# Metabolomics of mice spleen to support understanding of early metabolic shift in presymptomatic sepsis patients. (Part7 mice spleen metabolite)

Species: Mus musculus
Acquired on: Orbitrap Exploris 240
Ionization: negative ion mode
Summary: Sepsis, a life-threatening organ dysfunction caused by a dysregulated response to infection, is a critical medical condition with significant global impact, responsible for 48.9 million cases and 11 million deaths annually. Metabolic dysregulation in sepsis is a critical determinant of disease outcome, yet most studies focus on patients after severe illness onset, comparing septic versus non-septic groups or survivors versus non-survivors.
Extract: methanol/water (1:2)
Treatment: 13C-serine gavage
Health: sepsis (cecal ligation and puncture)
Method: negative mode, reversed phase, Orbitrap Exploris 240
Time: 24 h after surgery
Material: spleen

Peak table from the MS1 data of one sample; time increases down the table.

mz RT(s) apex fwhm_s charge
357.251 306 1.7e5 5 -
415.231 306 1.1e5 5 1
332.194 306 8.5e4 3 -
345.178 306 6.9e4 3 -
396.077 307 5.1e5 3 1
345.080 307 2.1e5 3 -
322.003 307 1.5e5 3 -
486.221 307 1.5e5 3 1
311.974 307 1.3e5 3 -
318.061 307 1.3e5 3 -
427.007 307 1.2e5 3 -
324.168 307 1.0e5 3 -
428.015 307 1.0e5 3 -
382.009 307 8.7e4 3 -
313.971 307 7.6e4 3 -
406.949 307 6.0e4 3 -
478.129 308 2.7e5 2 -
332.031 308 2.1e5 3 -
594.254 308 1.9e5 3 -
190.018 308 1.4e5 3 -
484.217 308 1.2e5 3 -
329.183 308 7.7e4 3 -
202.122 308 7.5e4 3 -
112.040 308 6.5e4 3 -
327.986 308 4.5e5 3 -
300.042 308 2.7e5 3 -
301.050 308 2.6e5 3 -
291.021 308 2.3e5 3 -
326.997 308 2.3e5 3 -
456.168 308 1.7e5 3 -
328.995 308 1.7e5 3 -
554.222 308 1.7e5 3 -
290.013 308 1.6e5 3 -
317.094 308 1.5e5 3 -
344.051 308 1.1e5 3 -
414.035 308 9.8e4 3 -
446.980 308 9.4e4 3 -
342.052 308 8.8e4 3 -
293.018 308 8.2e4 3 -
359.024 308 6.8e4 3 -
428.215 308 6.8e4 3 -
334.023 308 6.6e4 3 -
269.112 308 6.6e4 3 -
404.006 308 6.5e4 3 -
348.995 308 6.4e4 3 -
88.040 308 6.4e4 3 -
237.088 309 3.7e5 3 -
309.113 309 2.2e5 3 -
332.146 309 1.6e5 3 -
385.257 309 1.5e5 3 -
378.039 309 1.0e5 3 -
375.189 309 1.0e5 3 -
413.008 309 9.1e4 3 -
483.221 309 6.7e4 3 -
376.066 309 4.1e5 3 -
294.110 309 4.0e5 3 1
303.084 309 1.1e5 3 -
366.215 309 9.6e4 2 -
316.151 309 6.2e4 3 -
465.211 310 1.5e5 4 1
531.279 310 1.1e5 3 -
212.104 311 3.8e5 3 1
397.008 311 2.9e5 3 -
337.137 311 2.0e5 2 -
320.146 311 1.8e5 3 -
419.064 311 1.0e5 3 -
242.115 311 9.5e4 3 -
571.219 311 7.1e4 3 -
375.943 311 3.6e5 3 1
385.972 311 3.4e5 4 1
102.949 311 3.4e5 8 -
365.071 311 3.1e5 4 1
287.055 311 1.8e5 3 -
411.920 311 1.6e5 3 -
319.066 311 1.6e5 3 -
413.917 311 1.6e5 3 -
343.199 311 1.4e5 3 -
288.157 311 1.3e5 3 -
367.048 311 8.9e4 3 -
399.008 311 8.7e4 3 -
857.955 312 1.3e5 3 2
183.848 312 1.1e5 17 -
457.194 312 1.0e5 3 -
373.173 312 8.9e4 3 -
522.269 313 1.1e5 3 -
553.238 313 2.8e5 3 1
459.997 313 7.7e4 3 -
207.837 313 6.0e4 3 -
402.113 314 5.4e5 3 1
313.971 314 5.3e5 3 -
324.097 314 3.9e5 3 1
308.125 314 3.6e5 3 -
286.026 314 2.7e5 3 -
287.034 314 2.7e5 3 -
329.220 314 2.7e5 3 1
288.120 314 2.5e5 3 -
277.005 314 2.0e5 3 -
351.116 314 1.9e5 3 -
275.997 314 1.6e5 3 -
312.982 314 1.4e5 3 -
303.078 314 1.2e5 2 -
255.096 314 1.1e5 2 -
315.968 314 9.8e4 2 -
389.990 314 9.6e4 3 -
314.979 314 9.3e4 3 -
330.036 314 8.0e4 2 -
400.019 314 7.7e4 2 -
289.034 314 7.5e4 3 -
334.980 314 7.4e4 3 -
320.007 314 6.8e4 2 -
371.071 315 3.2e5 3 -
742.320 315 2.0e5 3 -
257.078 315 1.4e5 3 -
143.119 315 1.3e5 3 -
355.235 315 6.8e4 3 -
380.082 315 5.0e5 3 1
412.020 315 3.3e5 3 1
302.066 315 3.1e5 3 -
343.199 315 2.1e5 3 1
329.085 315 2.1e5 3 -
334.077 315 1.6e5 3 -
366.014 315 1.1e5 3 -
721.200 315 1.1e5 2 -
449.215 315 1.0e5 3 -
304.063 315 8.7e4 3 -
401.990 315 7.9e4 3 -
411.012 316 2.7e5 3 -
362.042 316 1.5e5 3 -
400.983 316 1.4e5 3 -
390.954 316 8.0e4 3 -
380.031 316 7.1e4 3 -
346.162 317 3.7e5 3 -
908.475 317 2.3e5 3 1
217.866 317 1.5e5 4 -
197.902 317 9.6e4 5 -
249.136 317 9.0e4 3 -
231.871 317 6.0e4 12 -
135.902 317 5.1e5 17 -
215.869 317 2.4e5 4 -
125.873 317 2.2e5 4 -
375.969 317 2.2e5 2 -
396.026 317 2.2e5 3 -
385.997 317 2.1e5 2 -
229.874 317 1.6e5 16 -
377.965 317 1.5e5 3 -
127.870 317 1.3e5 4 -
219.846 317 1.1e5 5 -
326.830 317 8.0e4 4 -
221.843 317 7.5e4 16 -
344.183 318 4.7e5 3 -
233.097 318 4.1e5 3 1
659.301 318 2.3e5 3 1
331.178 318 2.1e5 3 -
126.881 318 1.8e5 5 -
357.961 318 1.7e5 3 -
321.985 318 1.2e5 3 -
359.958 318 1.1e5 3 -
187.861 318 1.1e5 17 -
332.013 318 8.9e4 3 -
494.790 318 6.0e4 11 -
323.982 318 6.0e4 3 -
342.002 319 5.0e5 3 -
315.065 319 4.6e5 3 -
341.013 319 4.5e5 3 -
305.036 319 4.1e5 3 -
343.010 319 2.5e5 3 -
314.057 319 2.4e5 3 -
307.033 319 1.6e5 3 -
485.207 319 1.4e5 3 -
358.067 319 1.4e5 3 -
460.995 319 1.4e5 3 -
331.109 319 1.4e5 3 -
304.028 319 1.4e5 3 -
365.135 319 1.3e5 3 -
317.065 319 1.2e5 3 -
502.155 319 1.1e5 3 -
558.272 319 1.1e5 3 2
364.019 319 1.0e5 3 -
368.032 319 9.8e4 3 -
348.038 319 9.5e4 3 -
383.052 319 8.1e4 3 -
315.168 319 7.9e4 3 -
428.050 319 7.7e4 3 -
363.011 319 7.7e4 3 -
486.268 319 7.2e4 4 -
450.967 319 6.7e4 4 -
357.226 319 6.3e4 3 -
400.016 319 6.0e4 3 -
329.133 319 1.4e5 4 -
356.068 319 1.2e5 3 -
216.137 319 1.2e5 3 -
171.150 319 9.3e4 3 -
349.119 319 7.2e4 3 -
613.136 320 2.4e5 2 -
213.088 320 1.9e5 3 -
485.183 320 8.7e4 3 -
597.211 320 6.6e4 3 -
295.094 321 4.4e5 3 1
628.153 321 4.4e5 3 -
357.214 321 4.1e5 3 1
